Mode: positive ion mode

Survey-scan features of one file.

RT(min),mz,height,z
14.28,337.258,1.2e2,-
14.29,600.375,1.7e3,1
14.29,599.369,3.8e2,-
14.29,617.377,3.6e2,1
14.29,616.369,2.3e2,-
14.30,633.370,3.4e2,1
14.30,583.380,1.6e2,1
14.30,672.379,1.2e2,-
14.31,615.367,1.6e2,-
14.31,355.270,1.1e2,-
14.31,673.374,8.3e1,1
14.36,312.252,9.3e1,-
14.38,511.198,1.0e2,2
14.39,965.459,3.0e2,-
14.39,290.600,8.2e1,-
14.40,483.242,1.5e2,1
14.40,1021.375,1.4e2,-
14.41,311.246,4.4e2,-
14.42,447.223,1.2e3,1
14.42,505.223,5.1e2,1
14.42,539.157,3.0e2,-
14.42,966.465,1.4e2,-
14.42,537.152,8.9e1,-
14.43,465.232,1.3e3,1
14.43,270.088,2.2e2,-
14.43,987.439,1.4e2,1
14.43,271.088,1.1e2,-
14.45,541.152,1.4e2,-
14.45,967.477,8.1e1,-
14.45,1023.384,7.8e1,-
14.47,540.159,1.1e2,-
14.47,449.235,9.7e1,-
14.48,312.248,8.4e1,-
14.51,467.248,9.1e1,-
14.52,763.404,1.8e2,1
14.53,540.165,1.0e2,-
14.54,507.241,8.2e1,-
14.58,507.231,1.0e2,-
14.60,539.162,1.9e2,-
14.60,541.168,1.2e2,-
14.63,256.257,2.6e2,1
14.65,659.242,1.5e2,1
14.65,654.291,1.2e2,1
14.66,637.261,5.7e2,1
14.66,654.283,9.4e1,1
14.66,737.330,8.2e1,-
14.68,731.382,4.6e2,1
14.69,529.358,2.1e2,1
14.69,726.430,1.2e2,-
14.69,467.254,7.9e1,-
14.70,726.423,1.5e2,-
14.74,314.266,8.1e1,-
14.76,313.261,3.4e2,-
14.81,873.452,7.9e1,1
14.87,465.231,7.7e1,-
14.87,282.268,5.2e2,1
14.87,507.238,2.1e2,-
14.98,354.320,9.7e1,-
14.98,263.228,7.8e1,-
14.99,337.152,3.4e2,1
14.99,376.301,1.1e2,1
14.99,829.444,7.7e1,1
15.01,735.412,1.7e2,1
15.01,335.152,8.9e1,1
15.02,243.880,8.3e1,-
15.09,113.019,9.8e1,-
15.09,112.521,9.4e1,-
15.11,313.263,1.4e2,-
15.11,308.282,8.6e1,-
15.13,140.997,8.9e1,-
15.14,112.019,4.4e2,-
15.15,111.020,8.1e2,-
15.15,184.985,1.4e2,-
15.17,100.513,2.3e2,-
15.17,140.994,8.8e1,-
15.19,111.525,1.6e2,-
15.20,141.986,9.6e1,-
15.22,184.983,1.5e2,-
15.23,829.436,1.2e2,1
15.24,139.990,2.2e2,-
15.24,591.218,1.9e2,-
15.25,829.447,1.2e2,-
15.25,243.878,8.1e1,-
15.26,589.206,2.3e2,1
15.27,186.974,8.6e1,-
15.31,593.233,1.7e3,1
15.31,592.226,8.3e1,-
15.34,143.963,1.2e2,-
15.36,110.023,7.9e1,-
15.37,140.996,9.8e1,-
15.51,184.984,1.1e2,-
15.51,441.298,9.0e1,-
15.58,593.237,1.9e2,1
15.59,600.376,1.9e2,1
15.60,617.379,1.3e2,1
15.61,599.368,1.3e2,-
15.67,564.515,8.1e1,-
15.68,571.362,1.8e2,-
15.75,592.550,8.4e1,-
15.76,578.532,9.1e1,-
15.78,607.383,1.3e2,-
15.79,395.200,3.4e2,1
15.79,397.191,1.8e2,-
15.79,393.203,1.1e2,-
15.79,975.494,7.9e1,-
15.80,578.525,8.9e1,1
15.85,566.528,9.7e1,-
15.86,711.413,1.5e2,1
15.87,552.504,8.5e1,-
15.90,564.513,7.8e1,-
15.94,813.447,2.4e2,1
15.95,141.966,1.1e2,-
15.96,285.290,1.8e2,-
15.96,580.539,8.3e1,-
15.97,284.282,7.5e2,-
15.99,600.374,2.1e2,1
15.99,599.366,1.7e2,-
15.99,617.379,1.1e2,1
15.99,592.538,8.3e1,-
16.00,599.374,1.6e2,-
16.01,665.342,1.7e2,-
16.02,349.260,9.8e1,-
16.02,367.265,4.9e2,1
16.02,293.271,1.8e2,-
16.02,620.570,9.3e1,-
16.02,619.569,7.9e1,-
16.03,310.278,2.0e3,-
16.03,311.298,1.1e3,1
16.03,367.269,4.2e2,1
16.08,606.555,7.8e1,-
16.18,336.307,1.1e3,1
16.18,599.367,8.0e1,-
16.19,319.286,2.9e2,1
16.19,338.324,7.8e1,-
16.21,608.569,8.0e1,-
16.23,592.536,8.3e1,-
16.25,633.111,8.9e1,-
16.30,336.313,1.1e2,-
16.34,594.555,7.8e1,-
16.36,881.550,7.8e1,-
16.40,837.531,7.9e1,1
16.42,611.144,2.3e2,-
16.42,624.158,1.1e2,1
16.42,793.509,1.0e2,-
16.44,612.142,1.9e2,1
16.46,749.484,1.0e2,-
16.46,610.144,3.9e2,-
16.48,813.455,9.3e1,1
16.52,661.445,8.4e1,-
16.53,324.314,1.7e2,-
16.55,101.076,1.4e2,-
16.65,413.241,1.4e3,1
16.65,391.264,5.4e2,1
16.65,803.480,3.4e2,1
16.65,149.024,1.5e2,-
16.68,393.278,3.2e2,1
16.79,594.553,8.0e1,-
16.81,536.130,3.8e2,1
16.81,541.087,1.5e2,1
16.97,957.483,1.7e2,-
16.99,360.308,1.9e2,1
17.00,675.626,3.6e3,1
17.00,338.859,1.6e3,-
17.00,340.361,1.1e3,-
17.00,340.015,8.5e2,-
17.00,339.123,5.8e2,-
17.00,340.767,5.7e2,-
17.00,339.869,4.9e2,-
17.00,339.639,3.7e2,-
17.00,341.284,3.0e2,-
17.00,340.911,2.5e2,-
17.00,341.143,2.4e2,-
17.00,340.152,2.4e2,-
17.00,340.254,1.9e2,-
17.00,339.780,1.8e2,-
17.00,697.605,1.5e2,1
17.00,303.293,9.7e1,1
17.01,338.286,2.7e3,-
17.01,321.300,7.2e2,1
17.01,406.306,4.3e2,1
17.01,266.165,2.2e2,1
17.01,228.191,2.2e2,-
17.01,339.498,1.4e2,-
17.01,374.286,8.4e1,-
17.01,250.170,4.5e2,1
17.02,959.490,1.2e3,1
17.02,312.314,4.1e2,-
17.02,954.538,2.2e2,1
17.04,893.420,8.7e1,-
17.05,933.445,1.6e2,1
17.05,1027.474,9.0e1,-
17.08,441.274,2.9e2,-
17.10,750.464,2.2e2,1
17.10,419.294,1.5e2,1
17.10,694.445,9.1e1,1
17.11,685.386,5.3e2,1
17.11,764.473,2.3e2,1
17.11,750.470,2.2e2,1
17.11,763.459,1.9e2,-
17.11,708.464,1.4e2,1
17.12,663.412,1.5e2,1
17.12,622.586,7.8e1,-
17.13,594.557,9.2e1,-
17.18,442.280,1.1e2,-
17.20,265.956,7.8e1,-
17.22,620.569,8.8e1,-
17.26,421.310,9.0e1,-
17.27,592.540,9.1e1,-
17.27,578.523,8.5e1,-
17.28,622.581,8.4e1,-
17.28,634.583,8.2e1,-
17.29,606.555,9.2e1,-
17.29,580.541,8.8e1,-
17.31,621.392,4.4e2,1
17.34,578.527,8.4e1,-
17.39,226.952,9.5e1,-
17.41,622.394,1.6e2,-
17.43,865.434,3.1e2,1
17.43,613.444,1.9e2,1
17.43,1571.901,8.0e1,-
17.44,797.457,4.4e3,1
17.44,792.503,5.6e2,-
17.44,821.476,3.9e2,1
17.44,731.381,3.0e2,1
17.44,793.496,2.9e2,-
17.44,772.414,2.5e2,1
17.44,691.350,2.3e2,1
17.44,753.348,1.5e2,1
17.45,1021.563,1.6e2,1
17.45,772.409,1.5e2,1
17.45,904.440,8.9e1,1
17.45,608.567,9.0e1,-
17.50,608.573,8.7e1,-
17.51,620.562,8.7e1,-
17.52,566.522,7.8e1,-
17.55,594.554,9.1e1,-
17.56,608.562,8.2e1,-
17.61,467.073,8.6e2,1
17.61,146.983,1.5e2,-
17.61,103.962,8.2e1,-
17.67,838.773,1.2e2,-
17.68,430.892,2.6e2,-
17.68,974.737,9.5e1,-
17.68,1042.712,8.1e1,1
17.69,158.965,1.8e2,-
17.69,498.871,1.6e2,-
17.69,634.834,1.6e2,-
17.69,906.754,1.2e2,-
17.70,226.947,3.2e2,1
17.70,702.814,1.6e2,-
17.70,770.793,1.5e2,-
17.70,469.898,7.8e1,-
17.71,566.853,1.7e2,-
17.75,362.910,1.4e2,-
17.76,265.955,1.1e2,-
17.80,144.984,3.6e2,1
17.81,486.791,6.0e2,-
17.81,488.791,2.9e2,-
17.81,484.794,1.3e2,-
17.81,103.962,1.2e2,-
17.81,528.810,1.1e2,-
17.82,149.956,2.9e2,-
17.82,445.774,1.6e2,-
17.83,182.968,2.9e2,-
17.83,300.883,1.3e2,-
17.83,153.955,1.1e2,-
17.83,115.970,1.1e2,-
17.83,467.249,8.2e1,-
17.83,243.877,1.8e2,-
17.83,270.877,9.6e1,-
17.84,258.874,1.5e2,-
17.88,241.877,5.2e2,1
17.88,254.905,8.3e1,-
17.88,258.879,1.5e2,-
17.88,282.902,1.3e2,-
17.88,239.884,8.5e1,-
17.88,341.793,8.0e1,-
17.88,313.804,7.8e1,-
17.89,172.957,1.0e2,-
17.89,131.935,8.1e1,-
17.93,111.985,1.1e2,-
17.94,158.961,4.4e2,1
17.94,110.023,2.0e2,-
17.94,182.979,1.9e2,-
17.94,128.956,1.9e2,-
17.99,154.990,1.9e2,-
17.99,182.983,1.9e2,-
17.99,130.970,2.7e2,-
17.99,258.880,1.3e2,-
18.03,234.941,8.0e1,-
18.05,113.965,6.0e2,-
18.06,111.976,8.3e1,-
18.08,114.970,7.7e1,-
18.10,139.972,8.1e1,-
18.12,142.965,8.2e1,-
18.14,246.858,1.2e2,-
18.18,141.958,6.0e2,-
18.22,182.981,7.8e1,-
